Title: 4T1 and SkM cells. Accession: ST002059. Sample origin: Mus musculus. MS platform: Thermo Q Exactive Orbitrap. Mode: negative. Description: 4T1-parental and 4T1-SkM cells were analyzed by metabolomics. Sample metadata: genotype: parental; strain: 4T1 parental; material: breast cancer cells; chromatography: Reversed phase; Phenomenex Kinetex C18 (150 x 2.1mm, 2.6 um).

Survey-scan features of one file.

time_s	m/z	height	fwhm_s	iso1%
42	484.941	9.5e4	3	-
42	570.837	8.2e4	4	-
42	636.828	8.1e4	4	-
42	416.954	7.7e4	3	-
42	664.859	7.0e4	2	-
42	530.881	6.8e4	2	-
42	652.842	6.8e4	3	-
42	336.909	6.8e4	5	-
42	666.860	5.1e4	3	-
42	710.800	4.8e4	2	-
42	704.816	4.5e4	3	-
42	732.849	4.3e4	2	-
42	606.817	3.8e4	4	-
42	448.840	3.7e4	2	-
42	542.869	3.6e4	3	-
42	486.938	3.5e4	3	-
42	610.888	3.4e4	1	-
42	418.912	3.1e4	3	-
42	530.843	3.0e4	4	-
42	532.841	2.9e4	2	-
42	418.951	2.4e4	2	-
42	634.932	2.2e4	2	-
42	472.922	9.2e4	3	-
42	552.929	8.9e4	3	-
42	223.020	7.5e4	3	-
42	540.909	7.3e4	3	-
42	718.832	7.2e4	2	-
42	720.827	5.7e4	2	-
42	688.904	5.4e4	3	-
42	373.011	5.2e4	3	-
42	786.818	4.0e4	3	-
42	132.922	3.8e4	5	-
42	418.933	3.3e4	3	-
42	698.850	3.1e4	2	-
42	302.969	2.8e4	2	-
43	69.008	9.3e4	8	-
43	742.877	8.8e4	3	-
43	540.872	8.6e4	4	-
43	608.859	7.9e4	3	-
43	472.884	7.7e4	5	-
43	620.916	7.5e4	3	-
43	440.998	7.3e4	3	-
43	472.904	7.1e4	3	-
43	404.897	6.9e4	5	-
43	508.985	6.8e4	2	-
43	662.871	6.2e4	3	-
43	644.961	5.4e4	2	-
43	684.834	4.2e4	3	-
43	661.876	4.2e4	2	-
43	292.966	4.1e4	3	-
43	148.051	4.1e4	11	-
43	540.892	3.9e4	3	-
43	554.887	3.9e4	3	-
43	486.900	3.8e4	3	-
43	474.881	3.5e4	3	-
43	578.931	3.5e4	2	-
43	756.891	3.4e4	2	-
43	220.965	3.3e4	4	-
43	630.862	3.2e4	2	-
43	622.874	2.7e4	3	-
43	305.023	2.5e4	2	-
43	622.914	2.4e4	2	-
43	428.940	8.2e4	3	-
43	99.005	5.6e4	4	-
43	712.947	3.8e4	1	-
43	100.984	3.2e4	6	-
43	314.948	2.9e4	2	-
43	766.834	2.6e4	2	-
43	68.994	2.4e4	2	-
43	689.852	2.3e4	2	-
43	698.932	9.0e4	2	-
43	564.916	8.6e4	3	-
43	576.973	6.9e4	3	-
43	810.863	4.8e4	2	-
43	170.990	4.8e4	5	-
43	260.961	3.8e4	3	-
43	768.878	3.1e4	2	-
43	98.035	2.2e4	7	-
43	123.055	2.1e4	8	-
43	129.091	2.0e4	2	-
44	686.875	9.9e4	2	-
44	113.980	8.8e4	5	-
44	360.953	8.4e4	3	-
44	632.903	8.1e4	2	-
44	806.877	7.9e4	2	-
44	820.892	7.5e4	2	-
44	404.917	6.6e4	4	-
44	796.847	6.5e4	2	-
44	766.920	6.3e4	2	-
44	665.887	5.5e4	2	-
44	864.834	5.4e4	2	-
44	91.029	5.1e4	6	-
44	328.948	5.1e4	3	-
44	699.881	5.0e4	2	-
44	700.890	4.8e4	2	-
44	631.892	4.3e4	2	-
44	694.867	4.3e4	2	-
44	626.877	4.2e4	2	-
44	525.901	4.1e4	3	-
44	767.869	3.8e4	2	-
44	704.896	3.6e4	1	-
44	464.923	3.4e4	2	-
44	687.858	3.3e4	2	-
44	721.852	2.9e4	2	-
44	600.897	2.3e4	1	-
44	714.846	8.8e4	3	29
44	648.854	6.5e4	3	-
44	526.876	6.3e4	3	-
44	754.862	5.9e4	2	-
44	792.862	5.4e4	2	-
44	450.907	4.8e4	2	-
44	740.845	4.6e4	2	-
44	744.832	4.5e4	3	-
44	733.874	4.3e4	1	-
44	874.864	4.0e4	1	-
44	518.895	4.0e4	2	-
44	730.859	3.8e4	3	-
44	752.821	3.7e4	3	-
44	822.849	3.7e4	2	-
44	762.852	3.3e4	1	-
44	610.857	3.3e4	2	-
44	742.791	3.0e4	3	-
44	65.013	2.5e4	2	-
44	678.844	2.3e4	2	-
44	291.966	2.0e4	2	-
44	300.932	9.1e4	5	-
44	382.920	8.1e4	3	-
44	672.859	7.6e4	2	-
44	196.946	7.5e4	3	-
44	302.534	6.7e4	3	-
44	392.878	5.8e4	4	-
44	638.825	5.8e4	4	-
44	151.996	5.4e4	4	-
44	676.846	5.3e4	3	-
44	460.865	5.0e4	4	-
44	730.817	4.9e4	2	-
44	782.832	4.2e4	2	-
44	372.891	3.5e4	3	-
44	812.821	2.7e4	2	-
44	653.864	2.1e4	2	-
45	304.904	9.1e4	2	-
45	286.862	8.7e4	6	-
45	236.916	8.2e4	2	-
45	254.906	7.9e4	3	-
45	155.990	7.7e4	5	-
45	662.829	6.8e4	2	-
45	324.891	6.5e4	5	-
45	99.924	6.5e4	2	-
45	516.847	5.8e4	1	-
45	338.888	5.7e4	4	-
45	516.827	5.6e4	3	-
45	224.963	5.1e4	4	-
45	448.840	4.7e4	2	-
45	596.840	4.7e4	2	-
45	528.853	4.5e4	3	-
45	178.957	4.5e4	5	-
45	584.815	4.4e4	2	-
45	270.901	4.2e4	7	-
45	290.903	4.0e4	8	-
45	406.875	3.6e4	3	-
45	142.995	3.5e4	5	-
45	155.045	3.4e4	6	-
45	518.824	3.3e4	4	-
45	450.836	3.2e4	4	-
45	474.863	3.2e4	2	-
45	290.935	2.9e4	3	-
45	143.045	2.8e4	7	-
45	362.051	2.5e4	2	-
45	232.897	2.3e4	4	-
45	100.932	7.2e4	2	-
45	382.849	3.5e4	3	-
45	368.890	1.0e5	2	-
45	208.940	9.7e4	1	-
45	388.859	9.4e4	2	-
45	178.948	8.3e4	2	-
45	343.917	8.3e4	2	-
45	144.922	8.1e4	4	-
45	191.910	7.8e4	2	-
45	320.871	7.8e4	2	-
45	398.886	7.6e4	2	-
45	162.934	7.6e4	2	-
45	389.857	7.6e4	2	-
45	102.932	7.3e4	2	-
45	464.879	7.1e4	2	-
45	178.942	6.2e4	2	-
45	276.927	5.9e4	1	-
45	253.882	5.8e4	2	-
45	465.877	5.7e4	2	-
45	401.876	5.5e4	2	-
45	400.878	5.5e4	2	-
45	314.861	5.4e4	3	-
45	454.850	4.7e4	2	-
45	462.879	4.3e4	2	-
45	402.874	4.0e4	2	-
45	148.938	3.9e4	2	-
45	304.832	3.7e4	2	-
45	130.956	3.3e4	4	-
45	259.899	3.0e4	2	-
46	126.880	1.0e5	1	-
46	262.912	1.0e5	2	-
46	170.870	1.0e5	2	-
46	148.949	9.9e4	2	-
46	180.899	9.0e4	2	-
46	221.947	8.3e4	1	-
46	131.875	8.2e4	5	-
46	134.046	7.7e4	3	-
46	139.907	7.5e4	4	-
46	377.832	7.4e4	2	-
46	185.894	7.2e4	3	-
46	91.930	6.8e4	3	-
46	250.888	6.6e4	2	-
46	154.898	6.4e4	2	-
46	128.870	6.3e4	5	-
46	172.870	6.3e4	4	-
46	321.870	6.0e4	2	-
46	138.889	5.6e4	3	-
46	258.916	5.5e4	2	-
46	184.895	5.4e4	2	-
46	326.904	5.4e4	2	-
46	309.844	5.2e4	3	-
46	376.834	4.9e4	2	-
46	204.944	4.8e4	1	-
46	379.828	4.8e4	2	-
46	137.891	4.8e4	3	-
46	378.830	4.7e4	2	-
46	138.891	4.1e4	2	-
46	252.883	4.1e4	2	-
46	248.910	3.7e4	2	-
46	130.867	3.7e4	4	-
46	308.847	3.6e4	2	-
46	140.886	3.4e4	2	-
46	455.848	3.2e4	2	-
46	196.921	3.1e4	2	-
46	124.893	3.0e4	7	-
46	333.889	2.9e4	6	-
46	187.884	2.2e4	7	-
46	164.835	7.4e4	2	-
46	175.865	7.1e4	5	-
46	128.880	6.1e4	6	-
46	114.018	6.0e4	4	-
46	129.870	4.9e4	2	-
46	220.871	4.6e4	7	-
46	131.070	4.4e4	3	-
46	152.045	3.9e4	7	-
46	311.841	3.7e4	2	-
46	130.877	3.5e4	2	-
46	121.039	3.3e4	8	-
46	266.882	3.1e4	8	-
46	145.962	2.9e4	4	-
46	181.881	2.9e4	2	-
46	138.030	2.6e4	5	-
46	368.801	2.4e4	4	-
46	131.865	2.2e4	6	-
46	130.040	2.1e4	5	-
46	110.024	2.0e4	3	-
46	127.014	1.7e4	3	-
47	148.979	1.0e5	2	-
47	152.977	9.2e4	2	-
47	606.075	9.1e4	2	-
47	107.024	8.9e4	11	-
47	185.993	8.4e4	2	-
47	103.039	7.5e4	3	-
47	288.859	7.1e4	7	-
47	611.145	7.0e4	1	-
47	110.969	6.7e4	2	-
47	141.029	6.2e4	5	-
47	208.946	5.6e4	3	-
47	218.874	4.1e4	7	-
47	278.830	3.7e4	7	-
47	74.960	3.6e4	3	-
47	587.030	3.4e4	3	-
47	628.057	3.3e4	3	-
47	215.009	3.2e4	8	-
47	148.943	3.2e4	3	-
47	120.056	2.8e4	7	-
47	141.967	2.7e4	3	-
47	130.050	2.5e4	2	-
47	367.803	2.2e4	3	-
47	99.008	1.9e4	2	-
47	132.029	1.8e4	7	-
47	244.888	9.7e4	1	-
47	156.915	8.9e4	2	-
47	176.900	7.6e4	2	-
47	234.859	6.8e4	2	-
47	289.010	6.4e4	2	-
47	236.856	5.4e4	2	-
47	167.833	5.2e4	6	-
47	118.941	4.6e4	1	-
47	402.995	4.3e4	7	-
47	312.876	3.9e4	1	-
47	246.885	3.3e4	1	-
47	178.897	3.3e4	1	-
47	304.853	2.6e4	8	-
47	97.958	2.6e4	1	-
47	166.974	2.3e4	6	-
47	335.868	2.2e4	7	-
47	260.872	2.1e4	2	-
47	302.856	4.3e4	8	-
48	71.012	9.0e4	3	-
48	104.974	5.2e4	2	-
48	84.950	3.0e4	6	-
48	257.851	2.1e4	17	-
48	222.868	1.6e4	4	-
48	118.926	1.4e4	9	-
48	258.849	1.1e4	14	-
48	428.803	1.0e4	2	-
49	212.886	1.0e5	6	-
49	222.915	9.7e4	8	-
49	234.869	8.6e4	6	-
49	150.886	6.6e4	6	-
49	152.883	6.5e4	6	-
49	236.866	5.8e4	6	-
49	274.887	5.8e4	7	-
49	272.843	4.6e4	6	-
49	270.846	4.4e4	6	-
49	268.801	3.4e4	5	-
49	166.834	3.1e4	6	-
49	276.833	3.1e4	7	-
49	224.912	3.1e4	9	-
49	332.846	2.7e4	5	-
49	370.844	2.7e4	7	-
49	210.842	2.6e4	5	-
49	330.801	2.5e4	4	-
49	292.828	2.5e4	5	-
49	270.798	2.4e4	4	-
49	208.845	2.2e4	5	-
49	294.824	2.1e4	4	-
49	280.874	2.0e4	6	-
49	276.884	1.8e4	6	-
49	372.841	1.7e4	3	-
49	280.827	1.7e4	4	-
49	168.831	1.6e4	4	-
49	197.807	1.4e4	4	-
49	332.798	1.4e4	3	-
49	362.812	1.4e4	4	-
49	360.815	1.3e4	4	-
49	212.839	1.3e4	3	-
49	189.881	1.2e4	5	-
49	247.822	1.1e4	5	-
49	225.840	1.1e4	4	-
49	292.900	1.1e4	5	-
49	312.903	1.1e4	6	-
49	350.786	1.0e4	3	-
49	252.905	9.9e3	5	-
49	135.044	9.7e3	5	-
49	393.826	9.3e3	10	-
49	352.903	9.2e3	4	-
49	326.837	9.0e3	10	-
49	119.946	7.9e3	7	-
49	314.906	7.7e3	5	-
49	238.863	7.7e3	4	-
49	338.833	7.6e3	3	-
49	316.808	7.1e3	5	-
49	162.841	8.6e4	6	-
49	164.839	7.6e4	6	-
49	214.883	6.2e4	6	-
49	129.870	3.2e4	6	-
49	328.804	2.0e4	4	-
49	334.843	1.7e4	4	-
49	174.886	1.7e4	23	-
49	274.840	1.7e4	4	-
49	342.875	1.6e4	6	-
49	138.914	1.4e4	7	-
49	346.817	1.4e4	4	-
49	352.783	1.1e4	3	-
49	246.824	1.1e4	4	-
49	344.820	9.7e3	3	-
49	334.886	9.5e3	10	-
49	135.894	8.9e3	5	-
49	172.027	6.9e3	4	-
50	136.917	4.0e4	7	-
50	134.942	3.9e4	7	-
50	188.865	3.7e4	22	-
50	189.863	3.6e4	7	-
50	284.916	2.5e4	7	-
50	198.917	2.2e4	7	-
50	266.804	1.9e4	4	-
50	256.853	1.9e4	6	-
50	131.001	1.9e4	7	-
50	276.992	1.7e4	9	-
50	190.861	1.6e4	21	-
50	191.860	1.6e4	5	-
50	186.886	1.5e4	5	-
50	324.841	1.4e4	11	-
50	378.894	1.4e4	5	-
50	170.901	1.4e4	5	-
50	184.959	1.3e4	10	-
50	157.871	1.3e4	17	-
50	195.810	1.1e4	3	-
50	390.804	9.8e3	5	-
50	242.918	8.9e3	5	-
50	344.979	8.9e3	8	-
50	248.821	8.5e3	5	-
50	129.004	8.4e3	15	-
50	178.972	4.0e4	28	-
50	176.935	3.0e4	7	-
51	246.960	2.4e4	14	-
51	336.888	1.2e4	5	-
51	267.898	7.4e3	3	-
51	403.855	6.2e3	2	-
